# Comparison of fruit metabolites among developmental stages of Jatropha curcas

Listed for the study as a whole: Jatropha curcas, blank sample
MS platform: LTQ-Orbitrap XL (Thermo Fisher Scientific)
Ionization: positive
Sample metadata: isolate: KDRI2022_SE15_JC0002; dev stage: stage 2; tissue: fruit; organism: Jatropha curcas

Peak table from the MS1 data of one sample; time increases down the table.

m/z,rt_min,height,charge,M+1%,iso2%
929.229,17.16,6.5e4,-,-,-
621.143,17.19,9.2e4,-,-,-
657.229,17.19,8.9e4,1,26,-
603.309,17.22,9.5e4,-,-,-
476.260,17.25,3.8e5,1,25,-
295.129,17.25,3.6e5,1,19,-
316.187,17.25,2.6e5,1,16,-
803.251,17.25,1.7e5,1,53,-
909.209,17.25,1.3e5,1,42,-
277.118,17.25,9.1e4,-,-,-
145.086,17.25,9.1e4,-,-,-
357.213,17.25,7.7e4,-,-,-
1005.169,17.25,7.2e4,-,-,-
424.174,17.28,1.0e5,2,39,-
689.182,17.31,1.9e5,-,-,-
430.724,17.31,1.4e5,-,-,-
300.202,17.31,1.3e5,-,-,-
613.176,17.31,1.2e5,-,-,-
664.172,17.31,9.9e4,-,-,-
477.124,17.31,9.4e4,-,-,-
599.197,17.34,9.6e4,-,-,-
431.286,17.34,8.0e4,-,-,-
512.052,17.34,7.2e4,-,-,-
467.082,17.37,6.1e5,1,21,-
629.135,17.37,3.8e5,1,26,-
297.060,17.37,3.4e5,-,-,-
799.156,17.37,3.2e5,-,-,-
282.537,17.37,2.9e5,2,27,-
507.074,17.37,2.8e5,1,22,-
171.029,17.37,2.4e5,-,-,-
527.061,17.37,2.4e5,1,22,-
279.050,17.37,2.3e5,1,12,-
153.018,17.37,2.0e5,-,-,-
290.523,17.37,1.7e5,-,-,-
647.145,17.37,1.7e5,-,-,-
523.048,17.37,1.6e5,1,18,-
504.066,17.37,1.4e5,2,44,-
1052.458,17.37,1.2e5,2,141,-
274.548,17.37,1.1e5,-,-,-
509.050,17.37,1.1e5,-,-,-
375.128,17.37,1.1e5,-,-,-
1093.367,17.37,1.0e5,1,52,-
555.056,17.37,9.8e4,-,-,-
993.136,17.37,8.9e4,-,-,-
275.542,17.37,7.7e4,-,-,-
991.160,17.37,7.7e4,-,-,-
204.087,17.40,1.3e5,-,-,-
299.076,17.40,1.2e5,1,15,-
498.292,17.43,2.5e5,1,20,-
187.144,17.43,1.2e5,-,-,-
656.182,17.43,7.4e4,1,29,-
380.091,17.46,2.4e5,1,16,-
615.191,17.46,9.1e4,-,-,-
300.191,17.50,1.6e5,1,17,-
1145.116,17.50,1.3e5,1,65,-
403.218,17.50,7.3e4,-,-,-
819.089,17.50,6.7e4,-,-,-
235.175,17.53,8.0e4,-,-,-
206.045,17.53,6.5e4,-,-,-
580.165,17.56,1.4e5,-,-,-
346.149,17.56,1.3e5,-,-,-
374.228,17.56,9.4e4,-,-,-
958.115,17.56,7.3e4,-,-,-
398.202,17.59,3.3e5,1,17,-
629.171,17.59,9.8e4,1,34,-
623.087,17.59,6.5e4,1,32,-
302.207,17.62,1.9e5,-,-,-
544.297,17.62,1.1e5,-,-,-
321.111,17.62,6.8e4,-,-,-
153.127,17.65,4.3e5,1,10,-
351.201,17.65,2.5e5,1,20,-
397.087,17.65,2.3e5,1,24,-
333.190,17.65,1.5e5,-,-,-
420.115,17.65,1.4e5,-,-,-
387.560,17.65,8.6e4,3,38,-
395.112,17.68,3.5e5,1,16,-
275.120,17.68,3.3e5,2,28,-
316.223,17.68,2.8e5,1,17,-
117.091,17.68,2.6e5,-,-,-
347.131,17.68,2.3e5,-,-,-
202.565,17.68,1.2e5,-,-,-
649.291,17.68,1.1e5,-,-,-
349.107,17.68,9.2e4,-,-,-
363.105,17.68,8.5e4,-,-,-
673.249,17.68,8.3e4,-,-,-
318.202,17.68,6.9e4,-,-,-
127.075,17.68,6.7e4,-,-,-
583.165,17.71,1.1e5,-,-,-
295.165,17.71,8.4e4,-,-,-
286.176,17.71,7.7e4,-,-,-
497.092,17.75,4.6e5,1,27,-
611.160,17.75,1.8e5,1,28,-
234.133,17.75,1.1e5,-,-,-
178.134,17.75,9.0e4,-,-,-
360.213,17.75,7.4e4,-,-,-
346.128,17.78,1.5e5,-,-,-
127.039,17.81,4.8e5,1,8,-
332.181,17.81,3.6e5,1,15,-
215.013,17.81,1.3e5,-,-,-
320.124,17.81,9.5e4,-,-,-
256.039,17.81,8.8e4,-,-,-
314.171,17.81,7.4e4,-,-,-
275.070,17.81,6.8e4,-,-,-
233.023,17.81,6.5e4,-,-,-
398.202,17.84,2.9e5,-,-,-
826.130,17.84,1.8e5,1,32,-
265.154,17.84,1.5e5,-,-,-
817.073,17.84,1.4e5,1,36,-
639.082,17.84,9.2e4,1,52,-
545.943,17.84,8.0e4,-,-,-
207.101,17.84,7.8e4,-,-,-
438.103,17.84,7.3e4,-,-,-
983.063,17.87,2.2e5,1,44,-
430.208,17.87,1.7e5,-,-,-
799.062,17.87,1.5e5,1,43,-
595.165,17.87,1.2e5,-,-,-
745.351,17.87,6.6e4,-,-,-
177.034,17.90,5.5e5,-,-,-
130.008,17.90,2.8e5,-,-,-
143.040,17.90,1.6e5,-,-,-
1004.121,17.90,1.4e5,1,39,18
1170.111,17.90,1.3e5,1,37,-
227.128,17.90,8.4e4,-,-,-
392.218,17.90,7.5e4,-,-,-
261.055,17.93,8.4e4,-,-,-
295.139,18.00,6.4e5,1,13,-
319.097,18.00,3.8e5,-,-,-
317.120,18.00,1.7e5,-,-,-
187.560,18.00,1.3e5,-,-,-
359.229,18.00,1.2e5,-,-,-
1416.179,18.00,1.0e5,1,61,-
302.207,18.00,8.8e4,-,-,-
365.102,18.00,7.7e4,-,-,-
235.175,18.00,7.2e4,-,-,-
665.098,18.03,9.3e4,1,35,-
647.088,18.06,6.2e5,1,30,5
160.076,18.06,1.7e5,-,-,-
915.110,18.06,1.6e5,1,36,-
312.144,18.06,7.5e4,-,-,-
682.125,18.09,3.4e5,1,32,6
398.202,18.09,1.6e5,-,-,-
319.151,18.09,9.1e4,-,-,-
700.135,18.09,9.0e4,-,-,-
351.201,18.09,7.7e4,-,-,-
153.127,18.09,7.4e4,-,-,-
668.109,18.09,6.6e4,-,-,-
967.068,18.12,1.6e5,1,49,14
201.993,18.12,8.2e4,-,-,-
989.130,18.12,7.9e4,1,30,-
102.034,18.12,7.4e4,-,-,-
1154.116,18.12,6.7e4,1,69,20
654.130,18.15,2.8e5,1,34,-
199.029,18.15,2.5e5,1,7,-
174.149,18.15,2.0e5,-,-,-
176.013,18.15,1.1e5,-,-,-
235.185,18.15,9.1e4,-,-,-
235.176,18.15,8.6e4,-,-,-
434.202,18.15,7.1e4,-,-,-
328.223,18.18,1.8e5,-,-,-
180.102,18.18,1.1e5,-,-,-
399.165,18.18,9.7e4,-,-,-
985.080,18.18,8.0e4,1,43,-
599.777,18.18,7.2e4,2,77,-
988.126,18.21,1.6e5,-,-,-
292.129,18.21,1.1e5,-,-,-
952.105,18.21,6.7e4,-,-,-
344.228,18.24,1.7e5,-,-,-
193.086,18.24,1.7e5,-,-,-
674.335,18.24,1.5e5,-,-,-
245.186,18.24,1.3e5,-,-,-
209.117,18.24,1.2e5,-,-,-
390.176,18.24,1.1e5,-,-,-
406.207,18.24,1.1e5,-,-,-
345.213,18.24,8.9e4,-,-,-
605.147,18.27,2.8e5,1,32,-
653.129,18.27,2.8e5,-,-,-
1147.314,18.27,2.0e5,1,68,29
1182.351,18.27,1.9e5,1,53,21
311.060,18.27,1.4e5,-,-,-
621.121,18.27,1.4e5,1,23,-
1101.495,18.27,1.1e5,2,113,-
602.139,18.27,9.2e4,2,65,-
319.046,18.27,7.8e4,2,41,-
591.134,18.27,7.0e4,-,-,-
183.065,18.27,6.5e4,-,-,-
652.811,18.29,6.2e5,2,69,-
331.573,18.29,1.7e5,2,40,-
725.208,18.29,1.6e5,1,35,-
607.123,18.29,1.3e5,1,36,-
408.180,18.29,8.2e4,-,-,-
600.192,18.29,7.9e4,1,40,-
943.891,18.29,7.8e4,2,70,-
583.143,18.29,7.2e4,-,-,-
1144.133,18.32,2.2e5,1,57,22
339.559,18.32,9.5e4,-,-,-
427.255,18.32,9.0e4,-,-,-
579.150,18.35,5.7e5,1,29,-
318.202,18.35,3.4e5,1,17,-
392.191,18.35,1.3e5,-,-,-
213.112,18.35,7.7e4,-,-,-
225.112,18.35,7.0e4,-,-,-
436.218,18.37,4.3e5,1,23,-
419.191,18.37,1.9e5,-,-,-
1020.262,18.37,1.5e5,1,51,-
443.149,18.37,1.3e5,-,-,-
288.192,18.37,9.3e4,-,-,-
441.173,18.37,7.1e4,-,-,-
295.165,18.40,6.5e5,1,15,-
147.044,18.40,6.2e5,-,-,-
344.134,18.40,3.1e5,1,19,-
360.213,18.40,2.3e5,-,-,-
741.203,18.40,9.9e4,1,45,-
235.175,18.40,7.7e4,-,-,-
703.351,18.40,6.6e4,-,-,-
427.266,18.40,6.4e4,-,-,-
332.218,18.43,5.1e5,1,16,-
983.064,18.43,4.6e5,1,48,10
1170.112,18.43,1.7e5,1,50,-
537.082,18.43,9.0e4,-,-,-
1031.267,18.43,8.6e4,1,48,-
400.218,18.43,7.8e4,-,-,-
938.293,18.46,9.6e4,1,43,-
829.177,18.46,8.8e4,1,31,-
204.136,18.46,8.6e4,-,-,-
867.214,18.49,3.4e5,1,56,19
138.055,18.49,2.2e5,-,-,-
822.246,18.49,2.1e5,1,34,-
190.050,18.49,1.1e5,-,-,-
701.166,18.52,6.4e5,1,36,7
694.235,18.52,5.6e5,1,33,7
165.055,18.52,4.8e5,1,9,-
356.134,18.52,4.5e5,1,16,-
1039.267,18.52,3.9e5,1,50,15
192.069,18.52,3.1e5,1,7,-
361.089,18.52,2.7e5,1,17,-
339.098,18.52,2.3e5,1,18,-
339.118,18.52,2.2e5,1,18,85
677.208,18.52,1.9e5,1,28,-
699.190,18.52,1.8e5,1,29,-
353.663,18.52,1.7e5,2,39,-
377.063,18.52,1.5e5,1,14,-
979.466,18.52,1.0e5,2,86,-
384.165,18.52,9.6e4,-,-,-
207.102,18.52,9.5e4,-,-,-
947.382,18.52,7.7e4,1,50,-
951.074,18.52,7.4e4,1,47,-
339.122,18.52,6.9e4,-,-,-
358.081,18.54,2.2e5,2,40,-
527.131,18.54,1.8e5,2,55,-
209.544,18.54,1.8e5,-,-,-
1006.211,18.54,1.4e5,1,51,18
696.181,18.54,1.1e5,2,92,-
147.047,18.54,8.3e4,-,-,-
339.114,18.57,2.0e5,1,20,94
339.100,18.57,1.4e5,1,29,-
263.139,18.57,1.4e5,-,-,-
408.180,18.57,1.4e5,-,-,-
230.057,18.57,1.3e5,2,27,-
201.112,18.57,1.2e5,-,-,-
507.212,18.57,1.1e5,-,-,-
380.191,18.57,9.1e4,-,-,-
218.549,18.57,8.8e4,-,-,-
500.308,18.60,1.8e5,1,23,-
389.239,18.62,3.2e5,1,16,-
288.192,18.62,2.4e5,-,-,-
668.110,18.62,1.9e5,1,32,-
967.105,18.62,1.5e5,1,50,-
302.207,18.66,4.7e5,1,20,-
102.128,18.66,3.5e5,1,5,-
651.083,18.66,2.5e5,1,29,9
307.092,18.66,1.7e5,-,-,-
952.105,18.66,1.6e5,-,-,-
1002.142,18.66,1.4e5,1,50,18
995.137,18.66,9.2e4,1,36,-
1155.277,18.66,7.6e4,1,106,-
611.161,18.69,3.5e5,1,27,-
153.127,18.69,2.6e5,1,10,-
276.134,18.69,8.5e4,-,-,-
333.191,18.69,8.3e4,-,-,-
971.103,18.69,6.7e4,1,51,-
953.089,18.72,3.8e5,1,47,15
445.265,18.72,1.5e5,-,-,-
767.873,18.72,9.4e4,1,27,-
251.034,18.72,7.8e4,-,-,-
288.134,18.72,7.2e4,-,-,-
541.281,18.75,1.5e5,-,-,-
551.351,18.75,1.0e5,-,-,-
185.081,18.75,7.6e4,-,-,-
411.700,18.75,6.5e4,-,-,-
265.154,18.78,2.3e5,1,18,-
209.117,18.78,2.2e5,1,11,-
893.213,18.78,2.2e5,1,53,-
102.092,18.78,7.3e4,-,-,-
355.102,18.82,4.4e5,1,16,-
619.092,18.82,1.4e5,1,34,-
193.050,18.82,1.3e5,-,-,-
637.103,18.82,9.3e4,1,31,-
487.287,18.82,9.0e4,-,-,-
587.066,18.82,8.3e4,1,24,-
346.197,18.85,2.2e5,1,15,-
1184.127,18.88,4.2e5,1,61,22
988.126,18.88,2.6e5,1,46,12
307.092,18.94,1.3e5,-,-,-
420.186,18.94,1.1e5,-,-,-
603.027,18.94,7.9e4,-,-,-
272.150,18.97,2.6e5,2,31,-
595.165,18.97,2.5e5,1,27,-
114.091,18.97,1.1e5,-,-,-
403.255,18.97,6.9e4,-,-,-
177.034,19.00,4.5e5,-,-,-
400.217,19.00,4.0e5,1,16,-
613.176,19.00,1.8e5,1,35,-
295.102,19.00,1.0e5,-,-,-
611.160,19.00,9.7e4,1,28,-
630.203,19.00,8.6e4,1,26,-
227.128,19.03,6.3e5,1,13,-
406.207,19.03,5.3e5,1,19,-
388.254,19.03,1.8e5,1,18,-
654.130,19.03,1.3e5,-,-,-
331.188,19.03,1.1e5,-,-,-
361.050,19.05,9.8e4,-,-,-
374.144,19.05,7.8e4,-,-,-
1128.137,19.08,5.4e5,1,51,21
382.210,19.08,4.3e5,2,48,-
216.094,19.08,1.1e5,-,-,-
1401.190,19.08,1.0e5,-,-,-
139.039,19.08,7.6e4,-,-,-
323.634,19.11,1.3e5,-,-,-
682.125,19.11,1.1e5,1,42,-
169.049,19.11,9.3e4,-,-,-
819.089,19.11,7.5e4,1,48,-
647.088,19.15,1.9e5,1,36,-
431.250,19.15,1.8e5,-,-,-
177.055,19.18,5.1e5,1,9,-
352.186,19.18,2.0e5,-,-,-
1002.142,19.18,1.2e5,1,51,-
439.081,19.18,7.4e4,-,-,-
285.097,19.21,6.5e5,1,13,-
873.281,19.21,5.6e5,1,43,-
400.217,19.21,3.7e5,1,21,-
419.133,19.21,3.5e5,1,19,-
805.255,19.21,2.0e5,-,-,-
890.308,19.21,1.9e5,1,46,-
819.328,19.21,1.8e5,-,-,-
825.317,19.21,1.6e5,1,47,-
456.117,19.21,1.3e5,-,-,-
1028.483,19.21,1.2e5,2,110,-
401.123,19.21,1.1e5,-,-,-
525.118,19.21,1.1e5,1,22,-
567.165,19.21,1.0e5,-,-,-
279.076,19.21,7.5e4,-,-,-
897.239,19.21,6.4e4,-,-,-
227.128,19.24,5.8e5,-,-,-
507.107,19.24,3.1e5,1,29,-
163.060,19.24,8.9e4,-,-,-
437.130,19.24,8.7e4,-,-,-
273.075,19.24,8.0e4,-,-,-
437.158,19.24,7.6e4,-,-,-
267.086,19.24,6.8e4,-,-,-
324.642,19.27,1.1e5,2,29,-
1389.226,19.27,8.6e4,1,72,29
209.117,19.27,7.6e4,-,-,-
797.046,19.30,1.5e5,1,38,-
1073.240,19.30,1.4e5,1,48,-
565.155,19.30,9.2e4,-,-,-
287.149,19.32,3.0e5,1,16,-
661.061,19.32,2.5e5,1,23,-
1103.178,19.32,1.5e5,-,-,-
659.085,19.32,1.1e5,-,-,-
449.201,19.32,9.7e4,-,-,-
358.542,19.32,9.5e4,-,-,-
466.228,19.32,9.5e4,-,-,-
467.154,19.35,5.2e5,1,23,-
1419.165,19.35,1.6e5,1,70,44
364.655,19.38,6.7e5,2,37,-
840.697,19.38,1.6e5,2,77,-
857.973,19.38,8.8e4,3,133,-
532.543,19.38,7.2e4,-,-,-
524.521,19.41,1.6e5,2,55,-
1023.053,19.41,1.2e5,1,47,15
977.047,19.41,8.0e4,1,52,-
765.183,19.44,4.3e5,2,57,-
537.048,19.44,1.5e5,2,56,-
992.576,19.44,9.0e4,2,89,-
577.276,19.44,8.8e4,-,-,-
410.192,19.44,8.7e4,-,-,-
975.071,19.49,2.4e5,1,47,18
991.045,19.49,1.2e5,-,-,-
783.032,19.52,1.3e5,1,47,-
516.535,19.52,1.2e5,2,43,-
508.546,19.52,9.0e4,-,-,-
203.128,19.54,1.5e5,-,-,-
382.207,19.54,7.7e4,-,-,-
229.143,19.57,1.3e5,-,-,-
211.133,19.57,7.5e4,-,-,-
389.217,19.60,3.3e5,1,20,-
227.164,19.60,1.5e5,1,14,-
209.154,19.60,7.1e4,-,-,-
1111.111,19.63,5.1e5,1,54,21
639.083,19.63,2.9e5,1,22,-
